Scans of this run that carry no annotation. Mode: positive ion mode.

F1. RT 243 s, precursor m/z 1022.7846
215.1017:83 257.1208:34 282.1761:42 283.1375:100 411.1946:76 738.3748:47 940.7369:61 940.9832:48 941.2314:63 1022.7875:43

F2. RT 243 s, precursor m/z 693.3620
120.0794:15 173.1272:100 174.1323:15 183.1474:14 201.1222:45 211.1391:13 258.1385:10 278.1487:14 312.1866:14 625.3276:16

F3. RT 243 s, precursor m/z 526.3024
129.1011:100 153.1022:17 159.1120:55 201.1042:14 209.1362:25 228.1684:18 229.0999:34 260.1403:38 315.1980:20 414.2625:23

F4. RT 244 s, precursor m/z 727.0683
86.0967:23 173.1273:100 201.1215:72 242.1825:17 259.1016:26 278.1089:25 296.1929:21 446.2640:29 656.4012:40 657.4031:19

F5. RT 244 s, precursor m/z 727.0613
86.0963:27 129.1007:22 136.0732:24 173.1246:100 175.1176:22 201.1192:69 228.1309:27 278.1063:28 422.1651:22 656.4017:49

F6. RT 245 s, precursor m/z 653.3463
84.0469:13 86.0978:19 101.0689:18 136.0733:100 157.1313:15 187.1021:12 195.0693:12 313.1829:25 337.0948:20 622.8221:13

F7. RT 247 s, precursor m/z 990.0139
204.0810:15 257.1196:9 290.0815:30 366.1331:10 430.1869:8 620.9128:8 763.9879:8 857.4497:9 986.4821:8 990.0165:100

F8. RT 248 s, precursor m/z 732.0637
129.1016:34 136.0760:34 173.1261:70 201.1212:100 243.1335:14 274.0970:33 296.1904:15 559.3466:16 656.4033:49 657.3978:16

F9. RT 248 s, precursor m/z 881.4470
120.0806:26 173.1264:80 201.1204:100 260.1049:36 261.0869:50 272.1565:27 276.1322:26 278.1112:24 294.1763:23 312.1902:19

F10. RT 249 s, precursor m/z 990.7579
215.1019:87 283.1369:97 328.1841:42 411.1938:100 908.4584:49 908.7089:68 908.9634:85 909.2131:51 909.4628:47 990.7551:75

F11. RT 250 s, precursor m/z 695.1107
129.1010:15 187.1414:10 201.1209:100 202.1240:11 229.1155:20 244.1270:10 246.1059:12 341.1784:18 374.2482:13 454.2617:11

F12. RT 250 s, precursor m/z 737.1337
129.1006:69 185.0873:39 201.1205:82 213.0847:100 230.1118:90 246.1055:41 284.1213:71 341.1814:67 374.2468:75 737.1292:44

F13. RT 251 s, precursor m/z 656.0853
129.1010:21 187.1413:9 200.1003:9 201.1207:100 202.1239:12 215.1369:9 229.1150:11 244.1270:13 246.1056:11 341.1785:19

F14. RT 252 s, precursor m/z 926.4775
201.1207:63 229.1174:34 341.1797:23 374.2520:18 454.2614:15 456.2081:17 922.0010:13 923.0113:38 924.0126:19 926.4756:100

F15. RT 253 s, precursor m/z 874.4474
129.1013:12 201.1216:100 202.1244:11 218.1476:10 229.1157:29 341.1797:17 456.2068:9 474.2166:10 852.9368:12 874.4457:66

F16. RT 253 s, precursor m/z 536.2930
120.0770:18 129.1009:16 130.0631:21 159.0911:100 170.0592:30 172.0695:18 199.1793:51 201.1208:21 226.0821:18 271.1037:18

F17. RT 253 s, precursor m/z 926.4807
201.1232:77 229.1168:48 230.1112:59 374.2456:29 456.2033:29 474.2123:31 922.0010:36 923.0078:100 924.0108:55 926.4810:82

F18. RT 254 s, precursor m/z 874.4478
129.1015:16 201.1217:100 202.1247:10 218.1473:9 229.1163:31 246.1056:10 316.1476:9 341.1799:16 852.9402:11 874.4485:47

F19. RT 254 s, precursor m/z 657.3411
129.1011:22 187.1415:12 201.1216:100 202.1243:11 226.1167:10 228.0965:10 229.1154:12 244.1271:12 246.1067:12 341.1794:18

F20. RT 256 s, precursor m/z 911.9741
245.1828:64 659.3268:32 789.3818:34 789.8811:38 845.4111:52 845.9247:83 846.4227:100 846.9283:43 902.9596:43 911.9700:55

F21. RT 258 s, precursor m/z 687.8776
159.0899:63 200.1390:29 245.1844:40 287.1479:96 304.1738:53 400.2329:38 417.2637:32 502.3472:43 530.3411:100 531.3439:32

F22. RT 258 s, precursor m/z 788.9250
159.0915:56 172.0697:31 245.1850:40 286.1127:28 506.2667:38 619.3569:26 723.3783:49 723.8765:40 732.4355:100 733.4384:43

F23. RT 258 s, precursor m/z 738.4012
159.0910:70 230.1135:38 245.1816:44 405.2211:41 603.3903:36 616.8082:38 631.3887:100 632.3870:36 672.8516:48 673.3508:35

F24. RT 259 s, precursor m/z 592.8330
129.1019:52 136.0744:68 183.1487:100 211.1436:60 217.1360:34 226.1534:89 261.1526:39 282.1798:65 401.2305:38 486.3031:53

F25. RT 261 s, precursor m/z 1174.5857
252.1339:65 399.2003:41 405.2110:41 651.3104:100 652.3123:35 803.4064:50 804.4029:46 818.4200:92 1051.5099:44 1052.0148:44

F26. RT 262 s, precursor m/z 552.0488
120.0803:100 129.1017:47 159.0904:41 170.0597:27 184.0736:32 186.1225:32 187.0851:39 189.0852:23 217.0849:27 230.1272:26

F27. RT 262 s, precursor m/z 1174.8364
252.1320:52 399.1989:32 405.2127:30 651.3096:100 652.3128:26 803.4056:45 804.4089:47 818.4214:62 819.4233:33 1051.5140:36

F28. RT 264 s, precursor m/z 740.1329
120.0799:88 263.1028:52 271.1528:47 384.2321:60 385.2355:37 549.2493:47 549.7479:45 610.3347:56 693.3867:43 740.1328:100

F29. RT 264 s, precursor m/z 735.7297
120.0794:37 129.1023:45 132.0809:30 159.0897:24 187.0858:69 217.0864:23 230.1268:56 258.1233:100 435.1872:20 735.7319:64

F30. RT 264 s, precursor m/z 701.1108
120.0793:62 254.1236:85 271.1491:87 277.1140:72 384.2317:100 549.2483:68 610.3271:77 615.3389:43 671.8841:52 672.3798:43

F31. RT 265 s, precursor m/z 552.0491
120.0806:100 129.1019:45 132.0801:24 159.0910:42 170.0583:17 186.1223:30 187.0854:34 189.0853:18 217.0818:29 230.1275:30

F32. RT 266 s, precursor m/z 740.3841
120.0794:69 254.1215:66 271.1492:82 277.1167:39 356.2358:36 384.2324:54 543.2133:35 549.2513:49 610.3309:41 740.3912:100

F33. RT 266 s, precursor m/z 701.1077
120.0796:100 254.1216:62 271.1495:67 277.1204:72 356.2367:65 384.2344:89 549.7505:53 611.3141:59 615.3448:94 671.8828:83

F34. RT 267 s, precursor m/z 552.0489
120.0805:100 129.1015:55 132.0798:27 159.0909:40 170.0586:24 186.1228:24 187.0861:39 207.1119:19 217.0816:30 230.1276:38

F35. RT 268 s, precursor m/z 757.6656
129.1018:50 136.0745:80 171.1481:66 183.1482:44 199.1422:43 211.1426:49 226.1537:100 354.2494:48 486.3033:85 757.6641:54

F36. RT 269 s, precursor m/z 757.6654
129.1014:65 136.0750:78 171.1481:70 183.1472:49 199.1427:43 211.1428:50 226.1539:96 354.2480:44 486.3019:100 757.6659:50

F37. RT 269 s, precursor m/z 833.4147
120.0800:22 169.0966:30 216.0967:23 258.1437:100 368.1572:21 386.1649:20 426.2328:46 499.2502:24 554.3275:20 812.4117:45

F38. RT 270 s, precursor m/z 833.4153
120.0796:28 129.1010:34 158.0907:34 159.0759:34 169.0964:30 258.1441:100 386.1664:34 426.2317:42 683.3693:31 812.4049:38

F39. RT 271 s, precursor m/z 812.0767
120.0809:62 271.1508:43 360.1962:100 384.2326:85 473.2808:78 549.2524:76 549.7510:64 586.3633:62 610.3307:38 715.4077:60

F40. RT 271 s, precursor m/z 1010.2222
171.1472:48 199.1422:34 226.1531:29 261.1548:22 354.2494:20 486.3056:53 487.3062:17 644.3550:20 870.4771:23 1010.2130:100

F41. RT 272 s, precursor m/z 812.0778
120.0809:64 201.1211:36 271.1502:54 277.1185:32 360.1978:100 384.2332:51 473.2812:60 549.2534:65 586.3672:57 715.4064:69

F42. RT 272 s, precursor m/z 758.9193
129.1011:48 136.0749:58 171.1476:63 183.1482:36 226.1537:87 261.1546:39 282.1806:40 354.2497:36 486.3028:100 757.4025:43

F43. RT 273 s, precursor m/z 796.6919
129.1022:37 130.0499:12 173.1275:100 183.1479:39 201.1223:77 211.1436:25 258.1416:11 312.1908:11 642.4059:17 796.6923:13

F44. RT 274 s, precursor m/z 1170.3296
252.1340:100 371.2065:97 399.2009:93 650.3325:42 651.3119:83 804.4039:50 818.4216:81 819.4269:44 972.4930:47 1052.0137:63

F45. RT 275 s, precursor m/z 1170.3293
252.1332:51 371.2059:77 399.2028:100 622.3288:33 651.3134:94 652.3095:32 804.4006:50 818.4180:57 1051.5038:31 1052.0146:34

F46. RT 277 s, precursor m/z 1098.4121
226.1530:34 240.0965:55 257.1227:34 353.1774:27 355.1599:29 445.2258:58 457.2019:21 670.3770:100 671.3762:45 798.4341:33

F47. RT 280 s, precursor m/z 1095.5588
185.1642:46 213.1581:48 279.1691:42 412.1967:100 511.2657:47 670.3740:52 890.4561:49 890.9556:39 920.4692:51 1095.5590:59

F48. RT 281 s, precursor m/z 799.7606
129.1014:30 147.0753:10 169.0956:10 173.1277:100 183.1476:26 201.1223:70 211.1427:16 260.1573:11 272.1576:11 312.1896:18

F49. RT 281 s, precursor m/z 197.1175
153.0681:7 154.0744:35 155.0828:65 156.0853:11 166.0774:11 167.0801:7 181.0844:35 182.0938:54 183.0955:14 197.1161:100

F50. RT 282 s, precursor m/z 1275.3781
226.1171:23 261.1203:11 290.0860:12 340.1636:9 341.1485:12 358.1702:100 359.1743:9 472.2070:11 559.2475:10 1275.3672:24

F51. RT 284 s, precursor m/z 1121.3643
84.0815:12 138.0545:13 201.1214:68 204.0892:18 229.1188:39 341.1785:17 474.2212:18 545.3442:13 1117.1292:12 1121.3661:100

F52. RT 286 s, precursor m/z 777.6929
110.0704:22 129.1015:72 201.1230:100 213.0846:39 230.1488:25 246.1077:21 284.1229:25 341.1793:50 454.2668:25 679.3843:19

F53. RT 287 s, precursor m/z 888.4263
159.0904:100 201.1233:47 229.1155:80 246.1202:21 274.1162:22 376.1822:22 491.2154:27 675.3367:19 822.4082:18 831.4274:29

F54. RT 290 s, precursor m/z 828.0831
110.0700:28 120.0796:29 129.1019:74 141.1011:28 201.1221:100 258.1425:82 341.1796:31 426.2363:27 554.3288:31 812.4143:34

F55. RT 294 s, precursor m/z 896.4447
129.1013:29 201.1223:100 202.1251:10 229.1173:36 230.1488:12 246.1084:13 248.1592:10 316.1493:9 341.1818:18 456.2077:10

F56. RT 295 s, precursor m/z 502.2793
196.1121:11 197.1174:100 198.1214:15 210.1262:7 211.1329:74 212.1359:12 487.2545:4 502.2795:58

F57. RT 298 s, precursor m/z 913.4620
136.0737:84 157.1314:68 173.1260:51 185.1257:48 201.1200:52 217.1162:100 272.1578:39 676.3251:41 763.3571:40 864.4049:93

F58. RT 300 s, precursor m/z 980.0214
169.0958:100 215.1378:50 243.1326:69 268.1638:56 357.1755:48 413.2111:48 525.2272:38 542.2542:47 638.3123:44 655.3398:62

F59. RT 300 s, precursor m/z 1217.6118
204.0851:42 217.1183:100 366.1394:34 460.2514:36 547.2779:29 763.3611:35 864.4078:48 966.4747:23 1141.5771:22 1211.6025:24

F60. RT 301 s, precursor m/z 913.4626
129.1012:71 157.1350:32 173.1273:72 183.1491:31 201.1219:100 202.1245:19 211.1417:24 217.1189:20 258.1472:21 905.2701:18

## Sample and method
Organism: Mus musculus
Instrument: impact
Sample: material: caecum tissue; method: C18 RP-UHPLC, Bruker Maxis Impact, positive ESI; health: colorectal cancer; extract: methanol-water (1:1)
Dataset: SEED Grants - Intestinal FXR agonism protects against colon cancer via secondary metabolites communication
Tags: SEED Grants, Mouse, GNPS, Metabolomics
